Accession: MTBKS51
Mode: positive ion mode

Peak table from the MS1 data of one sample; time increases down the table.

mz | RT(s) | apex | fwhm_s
713.604 | 989 | 3.5e1 | 3
527.447 | 989 | 9.7e1 | 9
483.439 | 989 | 9.6e1 | 4
600.471 | 989 | 8.0e1 | 6
273.171 | 989 | 7.3e1 | 12
593.597 | 989 | 6.9e1 | 3
515.440 | 989 | 6.2e1 | 5
195.131 | 989 | 3.7e1 | 5
395.352 | 989 | 3.7e1 | 8
432.368 | 989 | 3.2e1 | 7
810.576 | 989 | 3.1e1 | 5
793.581 | 990 | 1.2e2 | 9
146.985 | 990 | 9.2e1 | 64
758.613 | 990 | 8.4e1 | 9
642.573 | 990 | 8.1e1 | 2
794.594 | 990 | 8.0e1 | 5
802.636 | 990 | 7.9e1 | 8
518.468 | 990 | 7.5e1 | 9
636.659 | 990 | 7.4e1 | 3
467.435 | 990 | 7.3e1 | 5
627.515 | 990 | 7.0e1 | 4
809.554 | 990 | 6.3e1 | 5
609.619 | 990 | 5.6e1 | 6
419.348 | 990 | 5.4e1 | 12
595.510 | 990 | 5.3e1 | 7
392.314 | 990 | 5.1e1 | 4
427.393 | 990 | 4.8e1 | 13
635.639 | 990 | 4.5e1 | 8
622.621 | 990 | 9.2e1 | 6
451.405 | 990 | 8.7e1 | 7
481.447 | 990 | 8.2e1 | 15
394.351 | 990 | 7.5e1 | 33
561.508 | 990 | 6.8e1 | 5
397.352 | 990 | 6.6e1 | 5
426.399 | 990 | 6.2e1 | 4
690.699 | 990 | 5.0e1 | 6
406.355 | 990 | 4.3e1 | 14
704.711 | 990 | 3.6e1 | 9
322.296 | 990 | 3.5e1 | 12
557.457 | 991 | 9.6e1 | 6
630.601 | 991 | 8.4e1 | 13
834.639 | 991 | 5.2e1 | 5
669.569 | 991 | 4.3e1 | 5
383.338 | 991 | 3.2e1 | 5
648.650 | 991 | 8.1e1 | 13
560.511 | 991 | 7.8e1 | 4
476.413 | 991 | 7.1e1 | 3
558.489 | 991 | 6.8e1 | 2
354.302 | 991 | 6.3e1 | 7
367.311 | 991 | 6.0e1 | 7
457.361 | 991 | 5.4e1 | 14
726.638 | 991 | 5.4e1 | 4
582.491 | 991 | 5.2e1 | 3
471.371 | 991 | 4.7e1 | 4
385.294 | 991 | 4.4e1 | 8
384.363 | 991 | 4.2e1 | 10
413.385 | 991 | 3.9e1 | 5
484.496 | 991 | 3.8e1 | 12
470.477 | 991 | 3.6e1 | 7
538.535 | 992 | 1.1e2 | 6
571.476 | 992 | 1.1e2 | 11
425.381 | 992 | 1.0e2 | 21
622.635 | 992 | 9.8e1 | 9
714.596 | 992 | 9.6e1 | 7
698.618 | 992 | 9.5e1 | 10
521.474 | 992 | 8.2e1 | 7
608.313 | 992 | 6.4e1 | 3
728.600 | 992 | 6.3e1 | 5
619.609 | 992 | 6.0e1 | 4
555.573 | 992 | 5.0e1 | 15
389.292 | 992 | 3.9e1 | 9
705.531 | 992 | 1.1e2 | 6
452.407 | 992 | 1.1e2 | 10
449.384 | 992 | 9.8e1 | 8
568.483 | 992 | 8.2e1 | 10
411.366 | 992 | 7.9e1 | 6
422.380 | 992 | 7.8e1 | 11
462.406 | 992 | 7.5e1 | 29
593.583 | 992 | 7.4e1 | 2
686.562 | 992 | 6.9e1 | 4
399.315 | 992 | 6.9e1 | 5
541.452 | 992 | 6.6e1 | 5
439.405 | 992 | 6.5e1 | 6
567.471 | 992 | 5.9e1 | 7
433.361 | 992 | 5.8e1 | 5
567.576 | 992 | 5.6e1 | 4
434.384 | 992 | 5.5e1 | 6
426.413 | 992 | 5.3e1 | 4
678.698 | 992 | 4.9e1 | 5
409.372 | 992 | 4.4e1 | 5
365.291 | 992 | 3.6e1 | 9
506.457 | 993 | 8.5e1 | 5
765.534 | 993 | 8.3e1 | 8
397.344 | 993 | 8.0e1 | 7
565.467 | 993 | 6.7e1 | 4
460.388 | 993 | 5.3e1 | 11
365.298 | 993 | 3.3e1 | 5
583.614 | 993 | 3.3e1 | 7
477.414 | 993 | 8.0e1 | 4
535.503 | 993 | 6.5e1 | 5
393.320 | 993 | 5.3e1 | 3
313.244 | 993 | 5.1e1 | 8
369.325 | 993 | 4.4e1 | 16
664.489 | 993 | 3.6e1 | 4
496.466 | 994 | 1.2e2 | 4
522.497 | 994 | 1.1e2 | 4
631.554 | 994 | 8.8e1 | 3
448.323 | 994 | 8.1e1 | 5
568.594 | 994 | 8.0e1 | 4
354.296 | 994 | 6.1e1 | 17
747.586 | 994 | 5.7e1 | 19
398.379 | 994 | 4.4e1 | 4
686.664 | 994 | 3.9e1 | 4
670.579 | 994 | 1.1e2 | 6
616.485 | 994 | 9.0e1 | 7
579.572 | 994 | 7.9e1 | 5
439.400 | 994 | 7.2e1 | 17
721.517 | 994 | 6.7e1 | 5
382.341 | 994 | 4.9e1 | 12
794.598 | 994 | 3.5e1 | 3
661.503 | 995 | 1.2e2 | 8
588.547 | 995 | 1.0e2 | 5
441.363 | 995 | 9.6e1 | 3
519.459 | 995 | 8.7e1 | 3
443.340 | 995 | 7.9e1 | 12
544.480 | 995 | 6.9e1 | 4
429.322 | 995 | 6.2e1 | 11
471.377 | 995 | 5.3e1 | 5
610.207 | 995 | 4.3e1 | 5
643.606 | 995 | 3.7e1 | 4
735.477 | 995 | 9.4e1 | 5
627.536 | 995 | 7.9e1 | 9
583.502 | 995 | 7.5e1 | 3
476.428 | 995 | 7.2e1 | 4
674.517 | 995 | 6.3e1 | 11
607.604 | 995 | 5.8e1 | 4
676.674 | 995 | 5.8e1 | 7
385.302 | 995 | 4.7e1 | 4
665.683 | 995 | 3.2e1 | 6
628.550 | 996 | 1.2e2 | 6
626.535 | 996 | 1.0e2 | 5
594.605 | 996 | 9.3e1 | 5
459.360 | 996 | 9.0e1 | 7
591.484 | 996 | 7.6e1 | 4
790.607 | 996 | 6.0e1 | 9
402.297 | 996 | 4.9e1 | 24
379.311 | 996 | 1.2e2 | 57
527.439 | 996 | 1.1e2 | 10
563.504 | 996 | 9.2e1 | 4
545.463 | 996 | 8.1e1 | 3
644.624 | 996 | 6.4e1 | 7
415.305 | 996 | 6.2e1 | 8
671.556 | 996 | 5.9e1 | 7
102.091 | 996 | 5.3e1 | 3
497.484 | 996 | 4.5e1 | 3
497.398 | 996 | 4.5e1 | 6
345.249 | 996 | 3.8e1 | 6
709.610 | 996 | 3.7e1 | 6
423.365 | 997 | 1.0e2 | 14
584.502 | 997 | 9.8e1 | 17
632.615 | 997 | 9.4e1 | 8
501.406 | 997 | 7.9e1 | 4
495.464 | 997 | 7.8e1 | 8
585.496 | 997 | 7.6e1 | 5
490.430 | 997 | 7.1e1 | 8
669.214 | 997 | 7.0e1 | 3
393.327 | 997 | 6.9e1 | 4
561.519 | 997 | 6.1e1 | 7
377.311 | 997 | 6.1e1 | 8
385.296 | 997 | 4.0e1 | 5
624.555 | 997 | 3.3e1 | 6
626.541 | 997 | 1.1e2 | 5
582.508 | 997 | 1.0e2 | 7
667.211 | 997 | 8.4e1 | 4
698.601 | 997 | 7.5e1 | 4
668.222 | 997 | 6.5e1 | 3
371.281 | 997 | 5.7e1 | 3
433.352 | 997 | 5.4e1 | 10
474.390 | 997 | 5.4e1 | 5
583.603 | 997 | 5.1e1 | 5
716.566 | 997 | 5.1e1 | 7
402.293 | 997 | 4.3e1 | 6
588.558 | 998 | 8.1e1 | 7
595.603 | 998 | 6.8e1 | 6
516.439 | 998 | 6.4e1 | 3
551.449 | 998 | 6.2e1 | 4
511.409 | 998 | 6.0e1 | 6
789.628 | 998 | 5.1e1 | 4
336.304 | 998 | 4.4e1 | 3
758.582 | 998 | 4.3e1 | 3
649.502 | 998 | 4.3e1 | 6
692.709 | 998 | 3.8e1 | 10
470.473 | 998 | 3.6e1 | 5
574.450 | 999 | 8.9e1 | 4
507.454 | 999 | 8.9e1 | 4
714.598 | 999 | 7.8e1 | 7
660.652 | 999 | 6.9e1 | 17
567.580 | 999 | 5.4e1 | 4
621.621 | 999 | 5.4e1 | 5
498.510 | 999 | 4.7e1 | 5
355.298 | 999 | 4.6e1 | 10
833.650 | 999 | 3.9e1 | 7
663.660 | 999 | 3.2e1 | 5
532.478 | 999 | 9.5e1 | 12
451.399 | 999 | 8.9e1 | 6
616.591 | 999 | 8.0e1 | 13
434.371 | 999 | 5.3e1 | 4
542.451 | 1000 | 1.2e2 | 4
450.409 | 1000 | 1.0e2 | 26
475.407 | 1000 | 8.7e1 | 5
555.466 | 1000 | 7.2e1 | 6
504.453 | 1000 | 6.9e1 | 11
421.357 | 1000 | 6.0e1 | 10
389.282 | 1000 | 4.2e1 | 4
688.670 | 1000 | 4.2e1 | 4
481.437 | 1000 | 1.1e2 | 8
463.402 | 1000 | 1.0e2 | 25
506.466 | 1000 | 9.6e1 | 11
473.378 | 1000 | 9.6e1 | 10
437.388 | 1000 | 9.5e1 | 10
449.388 | 1000 | 8.8e1 | 8
560.523 | 1000 | 8.7e1 | 4
502.425 | 1000 | 7.2e1 | 21
420.369 | 1000 | 6.4e1 | 9
313.240 | 1000 | 5.8e1 | 4
426.402 | 1000 | 4.7e1 | 6
409.360 | 1000 | 4.7e1 | 6
669.553 | 1000 | 4.3e1 | 5
358.268 | 1000 | 3.5e1 | 15
533.379 | 1001 | 7.1e1 | 11
518.471 | 1001 | 7.0e1 | 3
663.488 | 1001 | 7.0e1 | 8
554.458 | 1001 | 5.8e1 | 4
488.404 | 1001 | 5.4e1 | 4
631.594 | 1001 | 5.0e1 | 5
637.653 | 1001 | 3.7e1 | 7
665.472 | 1001 | 3.6e1 | 4
621.431 | 1001 | 3.4e1 | 4
704.717 | 1001 | 3.4e1 | 9
535.485 | 1001 | 1.0e2 | 7
519.460 | 1001 | 8.6e1 | 6
595.594 | 1001 | 8.1e1 | 4
661.512 | 1001 | 6.5e1 | 11
513.422 | 1002 | 1.0e2 | 11
509.482 | 1002 | 9.6e1 | 21
546.500 | 1002 | 8.3e1 | 10
591.558 | 1002 | 7.7e1 | 8
535.507 | 1002 | 7.0e1 | 6
419.364 | 1002 | 6.4e1 | 5
549.521 | 1002 | 6.0e1 | 3
547.395 | 1002 | 4.4e1 | 3
667.564 | 1002 | 4.4e1 | 3
505.331 | 1002 | 3.5e1 | 6
723.496 | 1002 | 3.5e1 | 5
261.153 | 1002 | 1.0e2 | 4
466.427 | 1002 | 9.7e1 | 12
415.301 | 1002 | 9.2e1 | 6
593.575 | 1002 | 8.3e1 | 3
707.509 | 1002 | 5.6e1 | 8
638.668 | 1002 | 5.5e1 | 8
416.313 | 1002 | 4.2e1 | 4
635.440 | 1002 | 4.0e1 | 6
113.134 | 1002 | 3.4e1 | 4
536.516 | 1003 | 1.2e2 | 10
521.481 | 1003 | 1.0e2 | 4
475.397 | 1003 | 9.9e1 | 5
540.548 | 1003 | 8.9e1 | 5
650.667 | 1003 | 6.9e1 | 3
453.412 | 1003 | 6.8e1 | 7
476.421 | 1003 | 6.8e1 | 17
587.464 | 1003 | 6.6e1 | 4
553.558 | 1003 | 6.2e1 | 3
805.584 | 1003 | 6.0e1 | 5
352.305 | 1003 | 4.0e1 | 10
747.577 | 1003 | 3.9e1 | 5
834.651 | 1003 | 3.2e1 | 5
437.383 | 1003 | 1.1e2 | 5
622.636 | 1003 | 8.9e1 | 2
448.383 | 1003 | 7.4e1 | 11
788.634 | 1003 | 5.9e1 | 4
664.677 | 1003 | 5.7e1 | 8
676.681 | 1003 | 5.3e1 | 4
672.651 | 1003 | 4.5e1 | 3
837.609 | 1003 | 3.9e1 | 6
508.480 | 1004 | 9.8e1 | 5
648.640 | 1004 | 9.2e1 | 10
558.487 | 1004 | 8.7e1 | 6
419.353 | 1004 | 6.7e1 | 5
635.616 | 1004 | 6.3e1 | 3
433.358 | 1004 | 6.1e1 | 8
619.455 | 1004 | 5.4e1 | 3
758.604 | 1004 | 4.1e1 | 5
704.542 | 1004 | 3.9e1 | 7
552.559 | 1004 | 1.1e2 | 5
588.546 | 1004 | 8.8e1 | 6
435.373 | 1004 | 8.6e1 | 35
217.108 | 1004 | 6.2e1 | 27
426.407 | 1004 | 4.7e1 | 5
602.559 | 1005 | 1.0e2 | 5
662.661 | 1005 | 9.5e1 | 13
399.326 | 1005 | 7.1e1 | 4
658.633 | 1005 | 6.8e1 | 8
652.679 | 1005 | 5.2e1 | 13
102.094 | 1005 | 4.7e1 | 7
534.504 | 1005 | 1.1e2 | 23
522.494 | 1005 | 1.0e2 | 5
615.182 | 1005 | 6.0e1 | 3
925.291 | 1005 | 5.3e1 | 8
403.310 | 1005 | 5.0e1 | 5
402.299 | 1005 | 4.7e1 | 5
679.464 | 1005 | 4.3e1 | 4
927.288 | 1005 | 3.8e1 | 7
542.565 | 1005 | 3.4e1 | 7
522.504 | 1006 | 1.2e2 | 5
478.433 | 1006 | 8.6e1 | 11
515.431 | 1006 | 8.1e1 | 18
703.548 | 1006 | 6.2e1 | 4
377.310 | 1006 | 5.3e1 | 4
649.499 | 1006 | 4.9e1 | 5
588.551 | 1006 | 9.3e1 | 4
554.570 | 1006 | 9.2e1 | 11
394.341 | 1006 | 8.6e1 | 15
473.380 | 1006 | 8.4e1 | 4
397.346 | 1006 | 7.0e1 | 7
412.396 | 1006 | 5.0e1 | 6
654.223 | 1006 | 4.4e1 | 9
494.467 | 1007 | 1.1e2 | 3
493.438 | 1007 | 1.0e2 | 5
517.449 | 1007 | 9.6e1 | 28
644.512 | 1007 | 8.1e1 | 11
660.652 | 1007 | 7.1e1 | 5
446.355 | 1007 | 6.9e1 | 4
788.624 | 1007 | 4.8e1 | 4
427.397 | 1007 | 3.5e1 | 8
359.246 | 1007 | 3.2e1 | 3
627.527 | 1007 | 6.7e1 | 3
714.583 | 1007 | 5.5e1 | 7
647.635 | 1007 | 5.2e1 | 7
407.348 | 1007 | 5.0e1 | 5
444.355 | 1007 | 4.4e1 | 4
926.292 | 1007 | 4.3e1 | 8
772.608 | 1007 | 4.1e1 | 9
582.597 | 1008 | 9.9e1 | 6
464.423 | 1008 | 7.1e1 | 8
716.560 | 1008 | 5.4e1 | 4
457.350 | 1008 | 4.7e1 | 6
697.598 | 1008 | 4.2e1 | 3
215.130 | 1008 | 3.7e1 | 14
631.128 | 1008 | 3.3e1 | 4
632.611 | 1008 | 1.1e2 | 7
447.357 | 1008 | 1.1e2 | 5
492.443 | 1008 | 8.9e1 | 7
568.588 | 1008 | 8.4e1 | 7
439.397 | 1008 | 7.4e1 | 8
554.466 | 1008 | 6.1e1 | 4
429.331 | 1008 | 5.8e1 | 4
688.684 | 1008 | 5.4e1 | 13
498.516 | 1008 | 4.6e1 | 5
758.599 | 1008 | 4.4e1 | 3
661.495 | 1008 | 4.1e1 | 5
541.555 | 1008 | 3.5e1 | 2
491.430 | 1009 | 9.5e1 | 8
465.422 | 1009 | 8.0e1 | 5
488.403 | 1009 | 6.7e1 | 8
471.381 | 1009 | 5.7e1 | 6
414.289 | 1009 | 4.5e1 | 4
834.637 | 1009 | 3.7e1 | 5
634.630 | 1009 | 1.1e2 | 7
441.373 | 1009 | 1.1e2 | 9
473.373 | 1009 | 9.4e1 | 9
646.631 | 1009 | 9.2e1 | 8
539.541 | 1009 | 5.6e1 | 3
581.514 | 1009 | 5.4e1 | 6
681.570 | 1009 | 4.3e1 | 3
747.567 | 1009 | 4.2e1 | 3
358.269 | 1009 | 3.3e1 | 3
571.480 | 1010 | 1.2e2 | 8
499.410 | 1010 | 1.0e2 | 15
670.593 | 1010 | 9.6e1 | 4
541.453 | 1010 | 8.1e1 | 12
540.548 | 1010 | 7.9e1 | 4
650.666 | 1010 | 7.6e1 | 6
664.684 | 1010 | 6.1e1 | 8
405.325 | 1010 | 5.6e1 | 16
474.392 | 1010 | 5.2e1 | 3
398.377 | 1010 | 4.1e1 | 4
704.704 | 1010 | 3.7e1 | 4
651.681 | 1010 | 3.7e1 | 10
591.544 | 1010 | 9.6e1 | 5
507.465 | 1010 | 9.6e1 | 16
621.540 | 1010 | 8.1e1 | 2
574.543 | 1010 | 8.0e1 | 7
422.374 | 1010 | 7.2e1 | 5
581.596 | 1010 | 6.1e1 | 6
554.450 | 1010 | 5.7e1 | 7
421.356 | 1010 | 5.7e1 | 5
788.619 | 1010 | 5.6e1 | 5
395.347 | 1010 | 5.1e1 | 4
652.688 | 1010 | 4.9e1 | 6
686.549 | 1010 | 4.8e1 | 6
